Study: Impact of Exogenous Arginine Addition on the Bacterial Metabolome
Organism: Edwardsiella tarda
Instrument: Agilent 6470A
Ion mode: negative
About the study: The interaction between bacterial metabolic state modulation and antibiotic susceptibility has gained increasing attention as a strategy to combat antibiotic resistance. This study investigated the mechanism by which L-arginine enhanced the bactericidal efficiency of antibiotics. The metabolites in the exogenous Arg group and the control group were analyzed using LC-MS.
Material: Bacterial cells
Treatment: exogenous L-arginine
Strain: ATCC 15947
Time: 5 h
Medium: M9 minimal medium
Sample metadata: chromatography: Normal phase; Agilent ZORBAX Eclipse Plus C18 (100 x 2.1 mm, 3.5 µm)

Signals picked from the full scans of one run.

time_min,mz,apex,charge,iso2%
5.89,412.988,7.9e5,-,-
5.89,296.980,6.8e5,-,-
5.89,475.004,6.2e5,-,-
5.89,373.032,6.1e5,-,-
5.90,334.995,3.3e6,-,-
5.90,345.054,2.1e6,-,-
5.90,319.038,2.0e6,-,-
5.90,332.020,1.3e6,-,-
5.90,380.157,1.3e6,-,-
5.90,413.042,9.5e5,-,-
5.90,388.987,6.9e5,-,-
5.90,169.086,6.7e5,-,-
5.91,210.999,3.0e6,-,-
5.91,219.004,2.3e6,-,-
5.91,196.983,2.0e6,-,-
5.91,285.016,1.9e6,-,-
5.91,155.070,1.9e6,-,-
5.91,363.027,1.9e6,-,-
5.91,303.027,1.7e6,-,-
5.91,201.112,1.4e6,-,-
5.91,173.002,1.4e6,-,-
5.91,200.997,1.3e6,-,-
5.91,132.989,1.2e6,-,-
5.91,318.040,1.2e6,-,-
5.91,151.000,9.6e5,-,-
5.91,259.019,9.3e5,-,-
5.91,201.013,6.9e5,-,-
5.91,352.012,5.8e5,-,-
5.92,321.017,3.5e6,-,-
5.92,231.004,3.4e6,-,-
5.92,220.984,3.4e6,-,-
5.92,256.985,2.6e6,-,-
5.92,207.004,2.4e6,-,-
5.92,197.002,2.3e6,-,-
5.92,315.027,2.2e6,-,-
5.92,164.996,1.9e6,-,-
5.92,185.002,1.5e6,-,-
5.92,173.024,1.4e6,-,-
5.92,237.035,1.4e6,-,-
5.92,227.012,1.3e6,-,-
